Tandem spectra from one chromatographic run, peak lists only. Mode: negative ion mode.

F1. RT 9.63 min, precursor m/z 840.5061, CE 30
840.506:1.00

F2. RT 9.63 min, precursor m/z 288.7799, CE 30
126.905:1.00

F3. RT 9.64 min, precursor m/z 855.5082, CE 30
855.508:1.00

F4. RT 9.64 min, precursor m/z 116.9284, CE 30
100.925:1.00

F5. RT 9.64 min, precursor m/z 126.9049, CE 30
126.905:1.00

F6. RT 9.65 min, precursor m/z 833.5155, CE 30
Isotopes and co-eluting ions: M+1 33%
833.512:1.00

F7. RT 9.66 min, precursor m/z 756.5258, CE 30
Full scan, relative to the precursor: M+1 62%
710.521:1.00

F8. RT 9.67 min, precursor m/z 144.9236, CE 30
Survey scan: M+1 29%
100.934:1.00

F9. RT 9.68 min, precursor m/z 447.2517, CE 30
279.232:1.00

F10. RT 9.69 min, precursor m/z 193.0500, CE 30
133.030:1.00

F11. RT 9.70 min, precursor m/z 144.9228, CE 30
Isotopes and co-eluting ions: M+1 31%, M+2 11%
100.933:1.00

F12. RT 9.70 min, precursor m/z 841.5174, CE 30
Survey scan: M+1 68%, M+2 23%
104.423:0.03|841.514:1.00

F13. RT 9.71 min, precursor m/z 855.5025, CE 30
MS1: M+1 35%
855.510:1.00

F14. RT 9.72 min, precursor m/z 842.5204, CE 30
215.236:0.08|842.518:1.00

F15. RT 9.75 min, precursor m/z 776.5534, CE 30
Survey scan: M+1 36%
730.549:1.00

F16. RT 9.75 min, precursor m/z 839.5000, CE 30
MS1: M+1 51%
821.285:0.04|839.499:1.00

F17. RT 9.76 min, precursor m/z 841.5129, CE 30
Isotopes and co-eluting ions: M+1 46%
313.048:0.03|841.520:1.00

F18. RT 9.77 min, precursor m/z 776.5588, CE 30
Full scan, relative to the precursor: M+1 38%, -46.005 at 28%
326.266:0.33|730.543:1.00

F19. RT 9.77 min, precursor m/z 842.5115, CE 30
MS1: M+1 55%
842.517:1.00

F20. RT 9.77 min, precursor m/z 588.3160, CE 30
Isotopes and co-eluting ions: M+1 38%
431.265:1.00

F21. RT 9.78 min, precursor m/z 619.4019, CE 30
353.102:0.45|619.402:1.00

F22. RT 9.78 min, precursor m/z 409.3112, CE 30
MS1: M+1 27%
409.312:1.00

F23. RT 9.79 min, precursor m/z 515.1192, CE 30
179.033:1.00

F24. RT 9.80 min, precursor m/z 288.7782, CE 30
126.905:1.00

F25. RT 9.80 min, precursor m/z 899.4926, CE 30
831.506:1.00

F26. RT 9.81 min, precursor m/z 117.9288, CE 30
100.927:1.00

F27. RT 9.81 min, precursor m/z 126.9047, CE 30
126.904:1.00

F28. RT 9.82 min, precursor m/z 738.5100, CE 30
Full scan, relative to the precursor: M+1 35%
279.237:0.75|738.513:1.00

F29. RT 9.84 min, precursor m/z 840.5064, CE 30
840.503:1.00

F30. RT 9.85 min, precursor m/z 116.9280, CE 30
100.927:1.00

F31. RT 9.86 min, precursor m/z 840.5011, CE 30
840.498:1.00

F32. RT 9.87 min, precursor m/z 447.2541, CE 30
279.233:1.00

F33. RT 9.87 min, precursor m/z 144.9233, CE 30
100.935:1.00

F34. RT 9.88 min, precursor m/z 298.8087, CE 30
126.905:1.00

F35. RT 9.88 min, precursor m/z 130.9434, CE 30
100.933:1.00

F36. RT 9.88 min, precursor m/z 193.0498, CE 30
133.029:1.00

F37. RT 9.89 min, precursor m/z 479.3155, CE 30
311.297:1.00

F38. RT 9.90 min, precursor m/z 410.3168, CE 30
410.317:1.00

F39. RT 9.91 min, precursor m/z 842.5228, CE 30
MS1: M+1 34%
842.516:1.00

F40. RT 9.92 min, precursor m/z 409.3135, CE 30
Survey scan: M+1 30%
335.236:0.09|409.313:1.00

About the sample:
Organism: Ipomoea batatas
MS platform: Shimadzu LCMS-9030
Material: leaves
Extract: 80% methanol
Method: reversed-phase C18, negative mode, Shimadzu LCMS-9030 qTOF
Strain: Atacama
Sample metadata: chromatography: Reversed phase; Shim pack Velox C18 (100 x 2.1 mm, 2.7 um)
Project: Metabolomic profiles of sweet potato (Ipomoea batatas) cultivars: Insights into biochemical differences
